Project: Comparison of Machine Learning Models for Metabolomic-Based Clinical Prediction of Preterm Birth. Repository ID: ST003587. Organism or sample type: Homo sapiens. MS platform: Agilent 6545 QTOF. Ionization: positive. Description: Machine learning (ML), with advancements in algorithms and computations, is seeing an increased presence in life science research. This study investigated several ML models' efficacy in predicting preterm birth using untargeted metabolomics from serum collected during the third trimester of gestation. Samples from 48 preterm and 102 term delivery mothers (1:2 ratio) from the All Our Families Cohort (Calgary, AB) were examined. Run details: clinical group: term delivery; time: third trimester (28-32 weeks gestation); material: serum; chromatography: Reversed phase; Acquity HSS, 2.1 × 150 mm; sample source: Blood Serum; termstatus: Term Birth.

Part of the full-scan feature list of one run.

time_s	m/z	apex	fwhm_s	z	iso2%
268	989.565	5.5e3	11	1	13
268	285.129	1.1e3	8	-	-
268	217.106	1.0e3	5	-	-
269	185.128	4.3e3	3	1	-
269	565.189	3.7e3	4	2	-
269	257.135	2.6e3	13	-	-
269	892.512	2.2e3	15	-	-
269	254.174	1.4e3	4	-	-
269	927.527	1.0e3	14	-	-
269	987.561	9.5e2	35	1	-
269	258.130	4.3e3	7	-	-
269	120.080	2.0e3	4	-	-
269	331.171	9.7e2	5	-	-
269	241.104	3.7e3	5	1	-
269	223.153	2.5e3	3	-	-
269	546.216	2.4e3	3	2	-
269	849.488	1.1e3	23	-	-
270	407.223	3.2e3	4	1	-
270	363.197	1.1e3	3	-	-
270	344.193	1.6e3	4	-	-
270	328.231	1.4e3	5	-	-
270	254.136	9.8e2	3	-	-
270	175.074	2.5e3	4	-	-
270	179.067	1.5e3	5	-	-
270	627.224	1.0e3	4	-	-
270	531.324	1.0e3	12	-	-
271	848.486	2.3e3	25	-	-
271	194.115	1.9e3	4	-	-
271	568.789	1.6e3	4	-	-
271	511.287	1.6e3	14	-	-
271	553.307	1.6e3	15	1	-
271	609.343	1.2e3	17	-	-
271	731.407	1.1e3	13	1	-
271	561.811	1.7e3	13	2	-
271	197.115	1.4e3	5	-	-
271	237.168	1.1e3	10	-	-
272	207.099	1.6e3	7	-	-
272	172.097	1.6e3	3	-	-
272	566.329	4.8e3	10	1	-
272	552.806	2.3e3	11	1	-
272	541.815	1.6e3	12	2	-
272	857.487	1.3e3	10	1	28
272	560.807	9.9e2	19	2	-
273	495.239	4.9e3	3	1	-
273	608.340	3.1e3	18	-	-
273	565.281	2.4e3	4	1	-
273	289.160	1.7e3	3	-	-
273	959.555	1.6e3	24	-	-
273	490.285	1.6e3	3	-	-
273	695.384	1.1e3	5	-	-
273	423.201	2.5e3	3	1	-
273	129.091	2.2e3	4	-	-
273	596.288	2.2e3	4	3	-
273	123.044	1.0e3	4	-	-
273	530.824	1.8e3	10	-	-
273	617.846	1.3e3	8	-	-
274	170.117	6.6e3	3	1	-
274	188.128	2.3e3	3	-	-
274	142.122	2.2e3	3	-	-
274	248.125	2.1e3	3	-	-
274	253.141	1.5e3	6	-	-
274	224.127	1.0e3	4	-	-
274	386.203	4.0e3	4	1	-
274	985.570	2.9e3	15	1	-
274	269.098	2.3e3	3	-	-
274	294.691	1.3e3	4	2	-
274	313.663	1.1e3	5	-	-
274	180.101	1.0e3	3	-	-
274	232.092	1.0e3	3	-	-
274	616.342	9.4e2	15	2	-
274	608.841	1.7e3	8	1	-
274	213.073	1.4e3	3	-	-
274	236.097	1.1e3	7	-	-
274	421.203	1.0e3	3	-	-
274	364.221	9.3e2	4	-	-
275	617.345	2.2e3	9	-	-
275	239.125	6.9e3	4	-	-
275	196.096	1.1e3	7	-	-
275	929.544	6.0e3	12	-	-
275	358.209	2.0e3	4	1	-
275	283.163	1.0e3	2	-	-
276	503.304	1.2e3	3	-	-
276	323.122	1.0e3	4	-	-
276	347.166	3.7e3	7	1	-
276	586.357	1.3e3	14	2	-
277	402.234	2.4e3	4	1	-
277	58.065	6.7e3	4	-	-
277	174.091	6.7e3	3	2	-
277	239.070	6.5e3	4	1	-
277	255.120	2.8e3	6	1	-
277	251.146	1.4e3	3	-	-
278	150.089	6.5e3	4	1	-
278	249.109	5.8e3	6	1	-
278	104.043	4.5e3	4	-	-
278	209.078	2.5e3	6	-	-
278	245.086	1.6e3	5	-	-
278	138.062	1.5e3	5	-	-
278	118.050	1.1e3	4	-	-
278	211.142	1.0e3	4	-	-
278	284.139	1.0e3	3	-	-
278	172.144	1.0e3	4	-	-
278	83.530	9.9e2	4	-	-
278	239.087	2.8e3	4	-	-
278	451.249	1.8e3	4	1	-
279	930.547	2.7e3	12	-	-
279	203.044	1.6e3	4	-	-
279	475.323	1.1e3	3	-	-
279	221.078	2.6e3	5	-	-
279	192.101	2.1e3	3	-	-
279	469.276	1.4e3	6	1	-
279	641.891	1.0e3	11	-	-
280	195.099	4.5e3	5	-	-
280	307.099	3.0e3	3	-	-
280	205.044	1.8e3	3	-	-
280	183.062	4.3e3	3	-	-
280	609.308	1.7e3	3	1	-
280	420.294	1.1e3	3	-	-
281	539.266	3.0e3	3	1	-
281	372.258	2.0e3	5	-	-
281	663.874	1.9e3	15	2	-
281	534.310	1.1e3	3	-	-
281	467.226	2.3e3	3	1	-
281	673.380	1.5e3	14	-	-
281	233.114	1.4e3	4	-	-
281	207.098	6.1e3	5	1	-
281	279.119	1.1e3	7	-	-
281	262.088	9.6e2	4	-	-
282	350.224	1.4e3	10	-	-
282	467.263	1.2e3	3	-	-
282	285.005	1.1e3	3	-	-
282	283.151	6.7e3	6	1	-
282	103.054	5.2e3	3	-	-
282	163.549	3.4e3	4	-	-
282	699.441	2.5e3	8	1	-
282	672.879	1.8e3	8	-	-
282	671.875	1.1e3	8	2	-
282	622.355	1.1e3	22	-	-
282	782.945	1.1e3	13	-	-
282	719.408	2.8e3	17	1	-
282	728.413	2.5e3	9	2	-
282	257.135	2.0e3	4	-	-
282	652.882	1.4e3	8	-	-
282	211.057	1.2e3	4	-	-
282	531.801	1.1e3	9	-	-
282	559.263	9.3e2	2	-	-
283	143.118	4.4e3	4	-	-
283	386.204	3.8e3	3	1	-
283	291.080	1.1e3	3	-	-
283	357.117	1.1e3	4	-	-
283	91.054	1.1e3	4	-	-
283	364.222	1.0e3	4	-	-
283	783.947	2.1e3	11	1	-
283	143.036	1.5e3	3	-	-
283	838.480	1.1e3	15	-	-
283	727.410	1.1e3	12	2	-
283	625.373	2.6e3	12	1	-
283	775.444	2.2e3	12	1	-
283	719.910	1.8e3	10	-	-
283	268.151	1.3e3	3	-	-
283	806.460	1.0e3	14	2	-
283	729.416	9.6e2	9	-	-
284	657.839	2.8e3	5	2	-
284	238.143	1.9e3	3	-	-
284	219.098	2.3e3	4	-	-
284	774.942	1.9e3	11	1	-
284	657.588	1.9e3	4	2	-
284	281.193	1.0e3	9	-	-
285	784.449	1.8e3	11	-	-
285	839.982	1.6e3	11	2	-
285	301.161	1.2e3	9	-	-
285	587.336	1.1e3	13	2	-
285	216.099	1.1e3	3	-	-
285	279.096	1.1e3	4	-	-
285	383.130	5.0e3	4	1	-
285	361.147	1.2e3	5	-	-
285	427.740	9.2e2	9	-	-
285	677.397	3.6e3	10	1	-
285	289.160	1.2e3	8	-	-
285	343.135	1.2e3	3	-	-
286	126.091	3.7e3	3	-	-
286	323.093	3.3e3	3	-	-
286	251.175	3.1e3	3	-	-
286	839.480	2.3e3	12	-	-
286	592.345	1.5e3	6	1	-
286	405.758	1.4e3	11	2	-
286	414.234	1.3e3	22	-	-
286	253.140	1.6e3	8	-	-
286	643.370	1.0e3	12	2	-
286	791.455	9.9e2	13	-	-
286	733.423	9.7e2	24	-	-
287	201.111	1.6e3	9	-	-
287	834.497	3.3e3	12	-	-
287	736.441	2.5e3	18	-	-
287	830.476	2.3e3	14	2	-
287	653.334	1.2e3	4	-	-
287	495.275	1.1e3	4	-	-
287	726.415	1.1e3	16	-	-
287	810.506	9.3e2	9	-	-
287	846.505	4.5e3	19	-	-
287	306.205	3.4e3	3	1	-
287	239.088	2.0e3	4	-	-
287	789.463	1.3e3	20	-	-
287	261.066	1.1e3	3	-	-
287	338.161	9.7e2	3	-	-
287	131.001	9.3e2	5	-	-
288	685.102	1.5e3	4	2	-
288	685.354	1.3e3	4	-	-
288	642.870	1.2e3	13	1	-
288	391.192	2.9e3	6	-	-
288	583.291	2.2e3	3	1	-
288	127.074	1.9e3	5	-	-
288	189.050	1.6e3	4	-	-
288	831.479	1.5e3	13	-	-
288	345.150	1.3e3	4	-	-
288	887.013	1.2e3	12	-	-
288	896.017	9.7e2	11	-	-
288	684.852	9.4e2	4	-	-
288	790.953	9.4e2	14	-	-
289	269.135	5.7e3	5	1	-
289	165.088	4.5e3	4	1	-
289	122.059	3.1e3	3	-	-
289	511.252	2.1e3	3	1	-
289	161.057	1.4e3	3	-	-
289	158.117	9.8e2	3	-	-
289	251.124	5.7e3	10	1	-
289	580.345	1.5e3	8	1	-
289	894.014	9.7e2	17	-	-
289	197.078	2.3e3	4	-	-
289	215.125	2.1e3	5	-	-
290	249.109	3.6e3	5	-	-
290	886.010	1.6e3	11	2	-
290	203.065	1.3e3	4	-	-
290	219.060	9.5e2	4	-	-
290	608.383	4.7e3	3	1	-
290	475.324	2.5e3	3	1	-
290	191.067	1.7e3	7	-	-
290	123.080	1.5e3	5	-	-
290	942.546	1.5e3	14	-	-
290	698.404	1.4e3	12	2	-
290	307.173	9.3e2	3	-	-
290	297.179	4.0e3	3	1	-
290	95.085	1.9e3	4	-	-
290	416.284	1.5e3	6	-	-
290	894.512	9.9e2	14	2	-
291	157.085	3.1e3	5	-	-
291	271.114	2.0e3	7	-	-
291	483.275	1.7e3	14	2	-
291	455.261	1.1e3	3	-	-
291	355.210	3.2e3	3	1	-
291	247.054	3.0e3	5	-	-
291	788.465	2.6e3	15	-	-
291	137.060	1.8e3	3	-	-
291	837.483	9.9e2	17	2	-
291	141.536	9.7e2	4	-	-
291	109.101	1.8e3	9	-	-
291	950.548	1.7e3	11	-	-
291	942.045	1.6e3	11	1	-
291	347.159	1.1e3	3	-	-
291	224.125	9.5e2	4	-	-
292	957.572	3.5e3	18	1	-
292	516.826	1.2e3	13	-	-
292	893.517	9.8e2	22	-	-
292	172.133	5.2e3	7	1	-
292	317.156	3.2e3	10	-	-
292	97.065	1.5e3	6	-	-
292	271.060	4.4e3	3	1	-
292	212.125	2.2e3	8	-	-
292	461.292	1.8e3	12	2	-
292	472.283	1.3e3	13	-	-
292	231.122	1.0e3	5	-	-
292	135.091	9.2e2	3	-	-
293	229.104	4.8e3	7	1	-
293	941.544	1.8e3	14	-	-
293	372.224	1.5e3	4	-	-
293	249.078	1.1e3	3	-	-
293	809.471	1.2e3	14	2	-
293	753.937	1.1e3	13	2	-
293	902.522	9.2e2	18	1	-
293	847.507	2.0e3	20	-	-
293	951.050	1.4e3	12	1	-
293	140.107	1.4e3	4	-	-
293	360.174	1.2e3	3	-	-
293	143.070	9.9e2	3	-	-
294	315.136	1.7e3	4	-	-
294	213.110	1.1e3	12	-	-
294	182.190	1.5e3	3	-	-
294	703.413	1.4e3	11	1	-
294	182.087	1.4e3	10	-	-
294	527.817	1.3e3	13	2	-
294	997.078	1.1e3	11	2	-
295	217.154	3.9e3	3	-	-
295	899.533	1.6e3	16	1	-
295	167.106	1.0e3	6	-	-
295	483.287	1.7e3	2	1	-
295	627.318	1.2e3	3	1	-
295	594.343	2.7e3	17	-	-
295	538.808	2.2e3	16	2	-
295	383.195	2.2e3	3	-	-
295	555.279	1.5e3	3	1	-
295	254.138	1.2e3	8	-	-
295	342.247	1.1e3	7	-	-
296	268.151	5.4e3	3	1	-
296	297.094	1.2e3	4	-	-
296	865.005	9.5e2	12	2	-
296	657.366	6.2e3	3	1	9
296	199.094	3.9e3	3	-	-
296	329.186	2.4e3	3	2	-
296	652.408	2.2e3	4	1	-
296	627.893	9.6e2	16	-	-
296	337.699	3.7e3	3	2	-
296	572.359	9.9e2	16	2	-
297	583.350	1.1e3	16	2	-
297	387.161	1.0e3	4	-	-
297	136.075	1.0e3	5	-	-
297	238.143	9.9e2	4	-	-
297	279.181	4.5e3	3	1	-
297	594.844	1.6e3	15	-	-
297	345.187	1.1e3	9	-	-
297	140.095	2.8e3	4	-	-
297	109.064	2.3e3	5	-	-
297	169.086	2.2e3	4	-	-
297	178.086	1.9e3	4	-	-
297	435.218	1.8e3	6	-	-
297	132.080	1.0e3	3	-	-
298	183.101	2.3e3	3	-	-
298	920.538	1.1e3	13	-	-
298	948.550	1.0e3	15	-	-
298	191.115	2.2e3	3	-	-
298	263.124	1.8e3	4	-	-
298	706.414	1.1e3	16	-	-
298	638.885	9.9e2	13	-	-
299	649.876	2.5e3	15	2	-
299	327.140	1.2e3	12	-	-
299	636.371	1.1e3	21	-	-
299	465.265	4.6e3	5	1	-
299	382.187	1.1e3	4	2	-
299	213.146	1.0e3	3	-	-
299	921.039	9.8e2	10	2	-
300	814.483	1.2e3	13	-	-
300	639.386	1.0e3	16	-	-
300	207.098	3.8e3	6	1	-
300	761.448	2.7e3	14	1	-
300	337.109	1.6e3	3	-	-
300	196.094	1.3e3	6	-	-
300	231.122	2.7e3	4	1	-
301	816.980	2.5e3	14	-	-
301	164.557	1.5e3	3	-	-
301	347.166	1.4e3	3	-	-
301	281.098	1.2e3	8	-	-
301	694.417	9.6e2	16	-	-
301	705.412	3.0e3	15	2	-
301	760.945	2.7e3	13	1	-
301	372.224	1.2e3	3	-	-
301	175.073	1.9e3	4	-	-
301	599.305	1.2e3	3	-	-
301	691.412	9.9e2	17	-	-
302	359.712	4.2e3	3	2	-
302	817.482	1.5e3	14	-	-
302	696.433	1.3e3	3	1	-
302	701.391	3.1e3	3	1	-
302	872.012	2.3e3	13	1	-
302	351.199	1.8e3	3	2	-
302	747.437	9.8e2	22	1	-
302	171.101	1.3e3	8	-	-
303	235.093	5.4e3	4	1	-
303	111.080	4.9e3	4	1	-
303	362.231	2.6e3	3	1	-
303	153.090	2.5e3	10	-	-
303	823.485	9.8e2	17	2	-
303	361.182	3.6e3	9	-	-
303	181.083	3.3e3	3	-	-
303	816.480	3.3e3	14	-	-
303	210.110	2.2e3	4	-	-
303	114.091	1.9e3	3	-	-
303	188.128	1.3e3	3	-	-
303	165.090	1.3e3	8	-	-
303	95.085	9.6e2	6	-	-
304	872.515	2.9e3	14	-	-
304	227.089	1.1e3	13	-	-
305	199.094	4.8e3	4	1	-
305	281.174	2.2e3	4	-	-
305	123.080	1.4e3	9	-	-
305	479.244	1.3e3	6	-	-
305	401.176	2.0e3	4	1	-
305	188.070	9.7e2	4	-	-
305	221.114	4.2e3	5	-	-
305	244.107	1.3e3	4	-	-
306	177.088	3.4e3	4	1	-
306	104.043	2.0e3	7	-	-
306	317.156	1.8e3	4	-	-
306	359.167	1.2e3	4	-	-
306	239.090	4.4e3	4	-	-
306	509.291	2.6e3	5	1	-
306	386.273	2.1e3	7	-	-
306	279.083	1.6e3	3	-	-
306	335.137	6.7e3	5	-	-
306	212.059	2.6e3	6	-	-
306	928.048	2.4e3	13	2	-
306	369.179	1.1e3	4	2	-
307	129.110	6.0e3	6	-	-
